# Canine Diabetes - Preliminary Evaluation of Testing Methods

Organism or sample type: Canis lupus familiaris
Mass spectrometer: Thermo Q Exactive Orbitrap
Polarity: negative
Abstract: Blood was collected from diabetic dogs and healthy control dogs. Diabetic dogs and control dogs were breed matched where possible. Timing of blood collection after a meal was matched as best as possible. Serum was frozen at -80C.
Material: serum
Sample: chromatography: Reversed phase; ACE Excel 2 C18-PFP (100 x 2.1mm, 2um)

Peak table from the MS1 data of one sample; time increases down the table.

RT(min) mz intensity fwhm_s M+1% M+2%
17.03 185.047 2.2e5 2 - -
17.03 208.063 2.2e5 2 - -
17.03 198.079 2.2e5 3 9 -
17.03 164.047 2.0e5 3 - -
17.03 179.036 1.9e5 2 - -
17.03 159.043 1.9e5 3 - -
17.03 198.042 1.7e5 1 - -
17.03 160.027 1.7e5 2 - -
17.03 223.074 1.7e5 2 - -
17.03 126.010 1.7e5 3 - -
17.03 148.015 1.5e5 2 - -
17.03 162.031 1.5e5 2 - -
17.03 183.031 1.5e5 2 - -
17.03 221.058 1.5e5 2 - -
17.03 192.032 1.4e5 2 - -
17.03 181.040 1.4e5 2 - -
17.03 206.047 1.4e5 2 - -
17.03 167.025 1.3e5 1 - -
17.03 193.039 1.3e5 2 - -
17.03 210.078 1.2e5 2 - -
17.03 212.058 1.2e5 1 - -
17.03 197.047 1.2e5 2 - -
17.03 197.071 1.2e5 2 - -
17.03 148.028 1.1e5 4 - -
17.03 174.055 1.1e5 3 - -
17.03 210.066 1.0e5 2 - -
17.03 175.026 1.0e5 2 - -
17.03 181.027 1.0e5 2 - -
17.03 168.056 1.0e5 3 - -
17.03 207.042 9.8e4 2 - -
17.03 136.028 9.2e4 6 - -
17.03 195.067 9.0e4 2 - -
17.03 186.055 9.0e4 2 - -
17.03 185.035 8.7e4 2 - -
17.03 166.028 8.4e4 3 - -
17.03 194.035 8.4e4 2 - -
17.03 176.046 8.3e4 2 - -
17.03 191.036 8.2e4 2 - -
17.03 208.050 7.9e4 2 - -
17.03 150.031 5.8e5 3 - -
17.03 168.044 5.5e5 3 - -
17.03 123.020 5.2e5 5 - -
17.03 196.063 5.0e5 2 - -
17.03 121.004 4.6e5 5 - -
17.03 181.052 4.5e5 2 - -
17.03 80.025 4.5e5 3 - -
17.03 183.067 2.3e5 2 - -
17.03 135.020 2.2e5 3 - -
17.03 152.939 2.1e5 2 - -
17.03 96.009 1.9e5 4 - -
17.03 153.033 1.9e5 3 - -
17.03 153.021 1.8e5 2 - -
17.03 140.013 1.7e5 2 - -
17.03 195.055 1.5e5 2 - -
17.03 180.044 1.1e5 2 - -
17.03 94.029 9.5e4 3 - -
17.03 163.039 8.8e4 4 - -
17.03 127.018 6.0e5 4 - -
17.03 79.017 5.9e5 4 - -
17.03 143.049 4.2e5 3 - -
17.03 125.036 3.7e5 5 - -
17.03 94.041 3.1e5 5 - -
17.03 165.021 2.8e5 2 - -
17.03 127.944 1.9e5 2 - -
17.03 108.949 1.8e5 2 - -
17.03 166.041 1.5e5 3 - -
17.03 77.014 1.3e5 4 - -
17.03 182.060 1.3e5 2 - -
17.03 190.928 1.2e5 2 - -
17.03 98.024 1.0e5 6 - -
17.03 199.063 8.9e4 2 24 -
17.03 152.025 8.7e4 4 - -
17.03 109.016 8.0e4 3 - -
17.03 76.006 7.9e4 4 - -
17.04 109.004 5.6e5 4 - -
17.04 109.041 5.5e5 4 - -
17.04 154.041 4.1e5 3 - -
17.04 104.038 2.9e5 4 - -
17.04 93.033 2.7e5 4 - -
17.04 98.012 1.2e5 5 - -
17.04 101.014 8.1e4 4 - -
17.04 138.010 1.2e5 4 - -
17.04 193.052 1.0e5 3 - -
17.05 113.014 5.1e5 5 - -
17.05 96.033 5.1e5 5 - -
17.05 82.029 1.1e5 8 - -
17.05 88.006 5.1e5 5 - -
17.05 102.022 4.3e5 5 - -
17.06 112.015 1.2e5 6 - -
17.07 78.918 1.2e5 8 - -
17.07 83.001 1.0e5 4 - -
17.07 85.004 6.6e5 4 - -
17.07 80.974 3.8e5 9 - -
17.07 82.971 1.7e5 8 - -
17.07 80.916 1.4e5 6 - -
17.07 134.047 8.9e4 4 - -
17.08 78.022 3.3e5 5 - -
17.08 94.004 1.8e5 3 - -
17.09 87.020 1.8e5 5 - -
17.20 83.996 1.0e5 5 - -
17.22 83.996 1.3e5 1 - -
17.22 82.971 8.6e4 6 - -
17.26 83.996 1.5e5 6 3 -
17.37 83.996 1.0e5 10 - -
